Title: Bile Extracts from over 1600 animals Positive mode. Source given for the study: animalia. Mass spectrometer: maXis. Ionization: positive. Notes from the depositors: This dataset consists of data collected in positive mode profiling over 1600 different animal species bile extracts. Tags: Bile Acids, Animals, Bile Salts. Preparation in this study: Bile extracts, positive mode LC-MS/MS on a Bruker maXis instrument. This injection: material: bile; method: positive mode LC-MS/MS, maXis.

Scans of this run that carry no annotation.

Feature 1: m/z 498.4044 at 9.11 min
{102.1299, 1}
{104.0992, 1}
{135.0061, 1}
{158.9643, 12}
{159.9657, 1}
{184.0622, 2}
{185.0772, 1}
{190.0887, 1}
{191.1055, 10}
{192.1110, 1}
{203.1639, 1}
{219.1021, 1}
{220.1098, 2}
{221.1001, 1}
{226.9523, 9}
{251.0979, 1}
{287.2079, 1}
{442.3974, 1}
{470.4102, 15}
{471.3893, 3}
{471.4299, 2}
{472.3744, 1}
{495.2897, 1}
{496.3031, 1}
{496.3441, 1}
{498.4028, 100}

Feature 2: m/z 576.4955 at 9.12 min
{135.0061, 7}
{142.9395, 5}
{200.9400, 7}
{226.9557, 5}
{242.8554, 5}
{244.7952, 6}
{244.9844, 7}
{250.2128, 5}
{315.8730, 6}
{323.2769, 7}
{407.3534, 6}
{501.3323, 5}
{511.2985, 9}
{544.5419, 5}
{556.4647, 6}
{560.5552, 8}
{574.4589, 8}
{574.5173, 7}
{576.4918, 100}

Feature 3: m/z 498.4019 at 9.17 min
{158.9667, 3}
{175.1140, 1}
{176.0801, 1}
{184.0732, 2}
{188.1177, 4}
{190.0961, 6}
{191.0416, 1}
{191.1049, 27}
{192.1123, 8}
{204.1161, 4}
{205.1196, 2}
{216.1128, 1}
{219.1039, 3}
{220.1062, 2}
{226.9475, 2}
{470.2976, 2}
{470.4084, 34}
{471.4083, 9}
{472.4203, 2}
{498.4027, 100}

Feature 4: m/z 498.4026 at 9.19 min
{158.9665, 3}
{174.1031, 1}
{175.1150, 1}
{176.0810, 2}
{184.0688, 1}
{188.1181, 3}
{189.0938, 1}
{190.0980, 7}
{191.0569, 1}
{191.1064, 31}
{192.1110, 7}
{193.1167, 1}
{204.0804, 1}
{204.1144, 3}
{205.1219, 1}
{206.1230, 1}
{219.0979, 1}
{220.1078, 4}
{226.9525, 2}
{470.2530, 1}
{470.4063, 35}
{471.4085, 12}
{472.4073, 2}
{498.4027, 100}

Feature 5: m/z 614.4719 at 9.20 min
{135.0086, 3}
{158.9639, 2}
{216.9207, 3}
{226.9485, 2}
{264.2736, 2}
{319.2151, 2}
{333.1869, 3}
{333.2404, 19}
{334.2339, 7}
{347.2182, 2}
{362.3141, 3}
{515.4158, 2}
{546.3823, 5}
{546.4823, 100}
{547.3636, 2}
{547.4847, 47}
{548.4992, 7}
{549.4911, 4}
{611.4453, 2}
{611.5182, 3}
{612.4774, 4}
{612.6002, 3}

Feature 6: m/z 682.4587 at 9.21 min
{97.0665, 4}
{226.9531, 5}
{294.2089, 4}
{331.2734, 4}
{355.0569, 4}
{399.2328, 4}
{516.2119, 4}
{546.4847, 100}
{547.4776, 24}
{548.3499, 4}
{548.4761, 9}
{560.4703, 4}
{613.4850, 4}
{679.4924, 12}
{680.4117, 4}
{680.4961, 12}

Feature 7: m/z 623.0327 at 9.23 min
{167.0178, 21}
{184.0726, 20}
{204.9733, 28}
{288.9153, 21}
{291.9413, 19}
{293.2146, 22}
{295.2247, 24}
{351.9516, 31}
{374.0033, 22}
{393.9518, 57}
{413.9709, 38}
{415.9806, 20}
{455.9964, 26}
{475.9987, 50}
{477.8764, 19}
{477.9923, 73}
{539.9396, 21}
{540.0054, 93}
{540.9856, 20}
{541.0339, 24}
{558.0175, 62}
{558.9722, 21}
{623.0237, 100}

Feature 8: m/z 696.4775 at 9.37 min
{560.4973, 100}
{561.3965, 2}
{561.5057, 30}
{562.5046, 11}

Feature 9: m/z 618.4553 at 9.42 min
{109.0826, 3}
{164.9223, 5}
{249.9371, 2}
{289.0070, 3}
{289.9338, 3}
{291.9453, 3}
{327.9599, 3}
{335.2639, 2}
{393.9711, 10}
{395.9633, 3}
{413.9542, 3}
{455.9706, 4}
{457.9931, 5}
{477.9809, 5}
{517.4088, 3}
{540.0065, 19}
{557.9673, 4}
{558.0233, 8}
{560.4976, 100}
{561.4958, 25}
{562.5244, 4}
{615.4289, 3}
{615.4908, 9}
{615.5336, 5}
{616.4907, 6}

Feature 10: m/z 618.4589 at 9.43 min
{126.0705, 3}
{164.9028, 2}
{309.9458, 2}
{329.9529, 3}
{335.2453, 3}
{351.9511, 3}
{393.9595, 8}
{413.9873, 5}
{455.9843, 6}
{475.9714, 6}
{476.0009, 7}
{477.9903, 8}
{478.9642, 3}
{540.0016, 17}
{558.0168, 8}
{560.2692, 3}
{560.3546, 4}
{560.4086, 7}
{560.4979, 100}
{561.2609, 3}
{561.3839, 4}
{561.4974, 31}
{562.4816, 5}
{562.5159, 7}
{614.4587, 2}
{615.4830, 7}
{615.5496, 4}
{616.4886, 9}

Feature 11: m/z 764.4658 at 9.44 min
{158.9656, 100}
{159.0063, 2}
{164.9211, 6}
{176.9775, 3}
{181.0860, 2}
{184.0723, 8}
{223.1795, 2}
{225.1105, 3}
{226.8853, 4}
{226.9514, 61}
{229.1339, 3}
{305.1613, 2}
{421.1890, 3}
{560.3142, 2}
{560.3832, 6}
{560.4987, 46}
{561.4946, 17}
{562.5077, 3}
{627.4857, 2}
{761.5281, 2}

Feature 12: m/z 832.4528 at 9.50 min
{158.9667, 28}
{159.9676, 3}
{206.1282, 4}
{216.9273, 6}
{226.9518, 100}
{227.9605, 7}
{274.0686, 3}
{294.9388, 6}
{465.1512, 3}
{560.4208, 5}
{560.4467, 5}
{560.4935, 8}
{561.5082, 11}
{562.4781, 3}
{653.4990, 5}
{829.1320, 4}

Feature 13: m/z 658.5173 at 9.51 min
{130.0226, 15}
{210.1645, 13}
{226.9521, 25}
{251.1678, 14}
{273.0764, 12}
{317.1280, 14}
{317.1992, 53}
{318.1860, 14}
{318.2056, 19}
{339.1907, 14}
{346.2288, 15}
{364.2451, 15}
{373.2141, 14}
{378.3192, 12}
{402.2835, 30}
{587.5198, 65}
{588.5211, 36}
{598.4840, 24}
{599.4838, 15}
{626.3514, 17}
{626.4785, 51}
{627.4935, 23}
{640.5020, 21}
{656.4942, 24}
{658.5204, 100}

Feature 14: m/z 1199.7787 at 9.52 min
{226.9505, 2}
{394.8771, 2}
{561.4997, 2}
{675.3358, 2}
{689.6176, 1}
{787.4335, 2}
{1197.7544, 5}
{1199.7844, 100}

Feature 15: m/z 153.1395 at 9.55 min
{96.0508, 8}
{96.0661, 4}
{98.0861, 9}
{111.0795, 5}
{125.1103, 10}
{153.1403, 100}

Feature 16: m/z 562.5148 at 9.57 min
{125.1015, 1}
{125.1393, 1}
{158.9668, 2}
{162.0469, 1}
{176.0786, 1}
{226.9541, 1}
{250.2500, 1}
{262.2556, 4}
{263.2533, 1}
{264.2671, 2}
{310.2368, 1}
{494.2745, 1}
{523.3949, 1}
{559.5157, 1}
{560.3645, 1}
{560.4970, 27}
{562.5131, 100}

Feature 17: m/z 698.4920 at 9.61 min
{158.9653, 3}
{226.9490, 3}
{560.4984, 11}
{561.5107, 4}
{562.5123, 100}
{563.4382, 6}
{563.5182, 26}
{564.5220, 10}
{574.4774, 3}
{645.3354, 5}
{645.3710, 7}
{646.3543, 3}

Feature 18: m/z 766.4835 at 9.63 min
{158.9655, 100}
{159.9694, 5}
{184.0749, 13}
{225.0617, 6}
{225.1055, 5}
{226.0596, 4}
{226.9527, 57}
{227.9590, 9}
{244.9756, 6}
{270.9680, 4}
{289.9990, 5}
{560.4918, 6}
{562.5245, 33}
{563.5033, 16}
{574.5155, 4}
{640.4874, 4}

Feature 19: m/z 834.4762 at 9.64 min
{135.0031, 3}
{146.9843, 4}
{158.9659, 47}
{216.9247, 11}
{226.8938, 4}
{226.9521, 100}
{227.9530, 4}
{294.9335, 5}
{305.9857, 2}
{362.9266, 2}
{430.9218, 2}
{437.1883, 2}
{560.4972, 3}
{562.5070, 10}
{563.4835, 3}
{574.5067, 2}

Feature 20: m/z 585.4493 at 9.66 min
{109.1073, 3}
{176.0709, 5}
{216.9217, 4}
{226.9466, 8}
{243.9451, 4}
{246.8577, 3}
{257.1385, 6}
{264.2585, 3}
{283.2505, 4}
{292.2623, 3}
{301.2115, 4}
{312.0307, 3}
{332.2184, 3}
{333.1745, 4}
{336.2925, 3}
{508.3983, 3}
{511.3737, 5}
{529.3262, 8}
{529.3621, 6}
{529.3944, 12}
{530.3777, 4}
{556.5250, 4}
{558.0256, 3}
{583.3891, 4}
{583.4356, 3}
{585.4460, 100}

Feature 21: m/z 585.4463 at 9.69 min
{135.0042, 8}
{158.9668, 11}
{176.0575, 7}
{176.9970, 5}
{200.9530, 13}
{216.9215, 8}
{226.9524, 17}
{244.9550, 5}
{254.8755, 6}
{301.2201, 9}
{302.2072, 5}
{331.2140, 7}
{353.0214, 6}
{421.0390, 5}
{459.2525, 6}
{493.3900, 6}
{525.4195, 7}
{529.3746, 7}
{552.4219, 7}
{556.4839, 7}
{583.4468, 13}
{585.4466, 100}

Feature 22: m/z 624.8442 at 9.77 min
{135.0031, 5}
{158.9612, 15}
{172.0349, 3}
{200.9527, 5}
{216.9214, 17}
{218.9162, 6}
{226.9478, 15}
{287.9170, 4}
{289.9409, 7}
{331.9462, 5}
{351.9488, 3}
{352.8901, 7}
{393.9729, 6}
{413.9751, 3}
{415.9540, 5}
{475.9928, 7}
{477.9522, 6}
{477.9842, 6}
{539.9331, 6}
{540.0049, 20}
{541.0137, 5}
{557.9925, 6}
{560.5051, 7}
{622.0307, 100}
{622.4313, 4}
{622.5508, 3}
{622.9387, 3}
{623.0343, 22}

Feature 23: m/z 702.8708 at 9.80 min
{135.0064, 4}
{158.9306, 5}
{158.9669, 22}
{160.0316, 4}
{174.0578, 3}
{183.9596, 2}
{184.0413, 10}
{184.0747, 77}
{185.0735, 6}
{200.9477, 3}
{209.0763, 2}
{216.9283, 3}
{220.9975, 2}
{226.9525, 100}
{227.9545, 5}
{232.9151, 2}
{290.8656, 3}
{355.0396, 3}
{362.9066, 4}
{362.9364, 5}
{430.9182, 3}
{497.0780, 2}
{553.4358, 3}
{563.5148, 3}
{576.5319, 4}
{577.5391, 3}
{699.5699, 2}

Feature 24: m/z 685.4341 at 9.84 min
{685.4335, 100}

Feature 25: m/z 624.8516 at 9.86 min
{135.0001, 3}
{158.9609, 12}
{168.0013, 3}
{216.9204, 25}
{218.9200, 5}
{226.9182, 7}
{226.9536, 22}
{227.9539, 6}
{228.9526, 3}
{292.9291, 5}
{301.2026, 3}
{310.9590, 4}
{331.9450, 3}
{349.9473, 7}
{352.9029, 5}
{371.9516, 3}
{393.9961, 6}
{415.9579, 7}
{455.9987, 4}
{476.0056, 4}
{477.9915, 6}
{539.8938, 3}
{540.0055, 24}
{558.0042, 6}
{621.8792, 3}
{622.0292, 100}
{622.9263, 3}
{623.0392, 29}

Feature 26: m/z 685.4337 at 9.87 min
{685.4335, 100}

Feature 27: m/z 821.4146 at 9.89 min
{135.0090, 2}
{157.0872, 4}
{158.9655, 4}
{162.1038, 2}
{216.9197, 6}
{218.9192, 2}
{226.9496, 2}
{588.5446, 2}
{685.2939, 9}
{685.4342, 100}
{686.4357, 47}
{687.4480, 11}
{688.4393, 3}
{703.4398, 2}

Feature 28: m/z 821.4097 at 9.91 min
{146.9843, 3}
{158.1002, 2}
{158.9627, 7}
{163.0962, 3}
{176.0658, 2}
{190.9009, 2}
{216.9221, 11}
{226.9555, 8}
{243.9270, 3}
{259.1212, 3}
{270.9876, 3}
{274.8789, 3}
{362.8985, 3}
{421.2338, 5}
{481.8831, 2}
{577.3110, 2}
{588.5341, 6}
{615.4986, 3}
{616.4985, 3}
{638.6221, 3}
{685.2391, 4}
{685.3209, 11}
{685.4316, 100}
{686.4451, 44}
{687.3914, 6}
{687.4424, 10}
{703.4532, 3}
{765.5956, 3}

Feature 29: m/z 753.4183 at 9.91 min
{143.0892, 4}
{158.9651, 7}
{216.8915, 4}
{216.9267, 14}
{218.9198, 6}
{226.9111, 4}
{325.1656, 4}
{352.8949, 5}
{428.8841, 4}
{495.2610, 7}
{588.4968, 4}
{588.5420, 8}
{615.4930, 20}
{616.4582, 7}
{616.4988, 15}
{617.4623, 5}
{617.5023, 3}
{618.4621, 3}
{618.5760, 4}
{685.2985, 6}
{685.4252, 100}
{686.4276, 45}
{686.5981, 5}
{687.4185, 7}
{736.6348, 3}

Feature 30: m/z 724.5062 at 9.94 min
{588.5296, 31}
{589.5364, 14}
{590.5316, 3}
{685.4340, 100}
{686.4375, 37}
{687.4389, 5}

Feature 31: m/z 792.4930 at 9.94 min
{97.1088, 2}
{114.0700, 3}
{125.0029, 4}
{158.9346, 8}
{158.9657, 100}
{159.9669, 2}
{169.0442, 2}
{184.0748, 24}
{184.9690, 2}
{200.9527, 4}
{226.8925, 3}
{226.9512, 73}
{227.9500, 3}
{270.9695, 2}
{542.5031, 4}
{551.3350, 2}
{588.3336, 3}
{588.4887, 8}
{588.5319, 25}
{589.4451, 3}
{589.5369, 14}
{590.5480, 4}
{666.4872, 5}
{722.5165, 2}
{724.5337, 2}
{725.4958, 2}
{725.5414, 3}
{725.5771, 3}

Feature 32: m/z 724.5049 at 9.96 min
{542.4849, 2}
{588.5311, 60}
{589.5342, 22}
{590.5328, 7}
{685.4319, 100}
{686.4351, 30}
{687.4379, 5}

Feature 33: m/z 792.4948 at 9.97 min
{124.0889, 3}
{135.0054, 4}
{135.9905, 3}
{158.9656, 100}
{159.9647, 3}
{176.9691, 2}
{184.0513, 7}
{184.0740, 23}
{185.0790, 4}
{190.9731, 2}
{200.9518, 5}
{208.8873, 2}
{217.0935, 2}
{226.9518, 66}
{260.9590, 3}
{270.9706, 3}
{325.2039, 4}
{335.1883, 2}
{352.9059, 2}
{362.9168, 2}
{421.2152, 3}
{542.5018, 5}
{588.4463, 4}
{588.5269, 25}
{589.5388, 11}
{666.4853, 3}
{668.4864, 4}
{725.5154, 8}

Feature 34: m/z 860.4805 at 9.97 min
{158.9650, 40}
{198.1232, 4}
{226.9512, 100}
{294.9331, 5}
{588.5235, 13}
{589.5027, 3}
{589.5373, 3}

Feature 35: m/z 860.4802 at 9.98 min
{158.9660, 60}
{198.1236, 3}
{199.1225, 2}
{226.8898, 5}
{226.9498, 100}
{227.9576, 6}
{294.9219, 3}
{327.2268, 2}
{588.5277, 14}
{589.5330, 7}
{666.4670, 3}
{725.5187, 3}

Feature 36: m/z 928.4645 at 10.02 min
{135.0078, 3}
{146.9721, 3}
{158.9679, 28}
{216.9235, 3}
{226.9516, 100}
{227.9619, 3}
{228.9592, 2}
{243.9326, 2}
{270.9814, 8}
{294.9434, 7}
{352.9024, 2}
{362.9260, 4}
{365.1178, 3}
{391.0382, 2}
{420.8997, 3}
{441.0673, 2}
{463.2013, 2}
{542.5160, 2}
{588.5313, 10}
{589.3549, 2}
{589.5181, 4}
{666.4852, 3}
{721.5713, 3}
{725.5542, 4}
{795.5471, 2}
{856.6841, 2}

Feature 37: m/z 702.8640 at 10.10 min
{135.0054, 4}
{158.9665, 27}
{184.0751, 59}
{185.0622, 2}
{185.0850, 3}
{186.0717, 2}
{216.9269, 3}
{226.8685, 3}
{226.9530, 100}
{227.9579, 4}
{228.9537, 3}
{270.9752, 3}
{294.9326, 6}
{351.2239, 2}
{362.8926, 3}
{362.9280, 11}
{364.8311, 2}
{567.4694, 2}

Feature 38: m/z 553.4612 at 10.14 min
{142.9293, 5}
{158.9608, 13}
{162.0276, 5}
{216.9222, 17}
{226.9422, 6}
{419.2660, 5}
{536.5377, 6}
{537.3182, 5}
{550.5360, 5}
{550.5866, 13}
{550.6263, 29}
{551.4271, 5}
{551.6340, 24}
{553.4589, 100}

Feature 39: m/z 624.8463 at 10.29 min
{125.9838, 3}
{158.9655, 21}
{200.9504, 4}
{216.9226, 23}
{217.9211, 4}
{218.9150, 4}
{226.9495, 28}
{243.1045, 3}
{245.9429, 3}
{268.9900, 4}
{282.0032, 3}
{289.9548, 4}
{415.9580, 6}
{438.1487, 3}
{455.9789, 7}
{475.9585, 5}
{477.9740, 16}
{478.9547, 3}
{539.9030, 4}
{539.9635, 7}
{540.0065, 12}
{541.0115, 7}
{558.0172, 3}
{603.5946, 3}
{621.8340, 4}
{622.0289, 100}
{622.9401, 4}
{623.0154, 14}

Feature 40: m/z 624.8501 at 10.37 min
{126.0041, 3}
{158.9621, 11}
{176.0672, 4}
{200.9573, 4}
{216.9233, 29}
{218.9101, 5}
{226.9082, 3}
{226.9548, 26}
{289.9395, 4}
{331.9578, 5}
{349.9615, 5}
{351.9413, 3}
{352.8867, 4}
{354.9416, 7}
{393.9684, 5}
{415.9767, 5}
{421.2314, 4}
{475.9818, 6}
{477.9901, 11}
{478.9911, 4}
{511.3138, 4}
{540.0033, 18}
{540.9724, 4}
{541.0131, 10}
{558.0272, 7}
{621.8953, 6}
{622.0284, 100}
{623.0446, 22}

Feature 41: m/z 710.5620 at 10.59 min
{135.0057, 3}
{176.0622, 3}
{200.9595, 6}
{216.9257, 6}
{218.9148, 3}
{226.9455, 11}
{243.9645, 3}
{302.9500, 3}
{312.0339, 4}
{326.9973, 3}
{327.2336, 4}
{433.2146, 2}
{511.2393, 2}
{641.4600, 3}
{642.4342, 4}
{642.4688, 10}
{642.5805, 100}
{643.4472, 6}
{643.5840, 53}
{644.3439, 3}
{644.5473, 12}
{644.5884, 11}

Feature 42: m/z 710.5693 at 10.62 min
{135.0076, 2}
{158.9586, 3}
{226.9526, 6}
{642.3921, 2}
{642.5800, 100}
{643.3816, 5}
{643.5839, 51}
{644.5384, 5}
{644.5824, 13}

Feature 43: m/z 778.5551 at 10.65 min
{114.0681, 3}
{158.9700, 4}
{200.9504, 5}
{226.9478, 8}
{311.0141, 3}
{421.2361, 4}
{437.1955, 3}
{642.3752, 5}
{642.4310, 6}
{642.5792, 100}
{643.4289, 3}
{643.4786, 9}
{643.5498, 37}
{643.5861, 52}
{644.5243, 4}
{644.5847, 16}
{645.5312, 4}
{645.5886, 3}
{721.5713, 3}

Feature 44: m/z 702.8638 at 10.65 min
{158.9663, 27}
{175.0988, 3}
{184.0452, 3}
{184.0729, 30}
{185.0736, 4}
{226.8930, 3}
{226.9525, 100}
{227.9510, 3}
{252.9797, 2}
{294.8997, 3}
{294.9382, 5}
{298.0077, 3}
{298.8695, 2}
{362.9117, 3}
{632.5117, 2}
{642.5802, 3}
{643.5416, 3}
{669.5445, 3}
{700.5330, 3}
{700.5632, 3}

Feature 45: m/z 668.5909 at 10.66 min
{135.0068, 1}
{158.9652, 2}
{175.9556, 1}
{176.0684, 1}
{226.9543, 3}
{227.9454, 1}
{260.1014, 1}
{265.2566, 1}
{311.2936, 13}
{312.2912, 4}
{313.2936, 1}
{331.0538, 1}
{432.9820, 1}
{666.6415, 1}
{668.5916, 100}

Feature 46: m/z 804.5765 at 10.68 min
{158.9642, 3}
{200.9550, 2}
{226.9494, 9}
{270.9785, 6}
{668.4075, 3}
{668.5945, 100}
{669.4912, 5}
{669.5991, 45}
{670.5511, 5}
{670.6176, 11}

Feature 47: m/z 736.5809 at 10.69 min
{226.9498, 7}
{668.4253, 6}
{668.4653, 5}
{668.5968, 100}
{669.4715, 4}
{669.5998, 52}
{670.5309, 3}
{670.5985, 16}

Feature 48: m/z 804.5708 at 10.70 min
{226.9557, 4}
{270.9850, 2}
{421.2276, 2}
{668.4760, 9}
{668.5937, 100}
{669.4243, 4}
{669.5928, 45}
{670.6020, 12}

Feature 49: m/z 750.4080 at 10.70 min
{135.0074, 15}
{158.9647, 4}
{184.0700, 4}
{226.9142, 3}
{226.9551, 7}
{270.9767, 11}
{271.9793, 7}
{367.1191, 3}
{407.3209, 4}
{615.2642, 4}
{616.5619, 79}
{617.1658, 4}
{617.5582, 24}
{618.5475, 5}
{668.5762, 4}
{693.3408, 4}
{695.3413, 4}
{709.2677, 14}
{709.3781, 100}
{710.2623, 8}
{710.3644, 36}
{710.3888, 36}
{711.2937, 12}
{711.3821, 39}
{712.3784, 17}
{713.3928, 6}

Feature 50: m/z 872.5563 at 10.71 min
{158.9653, 86}
{159.9756, 5}
{161.0178, 3}
{226.9537, 100}
{270.9607, 3}
{362.9566, 3}
{430.9066, 5}
{511.2900, 3}
{530.8246, 3}
{668.4739, 3}
{668.5963, 20}
{669.5814, 10}
{670.5958, 3}
{868.6876, 15}
{869.6801, 16}
{870.5779, 3}
{870.6845, 8}

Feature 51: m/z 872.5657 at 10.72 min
{135.0066, 5}
{158.9280, 5}
{158.9650, 66}
{159.9602, 6}
{184.9785, 3}
{226.9502, 100}
{227.9574, 3}
{228.9558, 4}
{270.9791, 12}
{287.9378, 3}
{312.0368, 4}
{362.9254, 4}
{668.5424, 14}
{668.5912, 33}
{669.5790, 9}
{670.6046, 4}
{689.5920, 3}
{868.6375, 13}
{868.6902, 17}
{869.6909, 17}
{870.6907, 11}
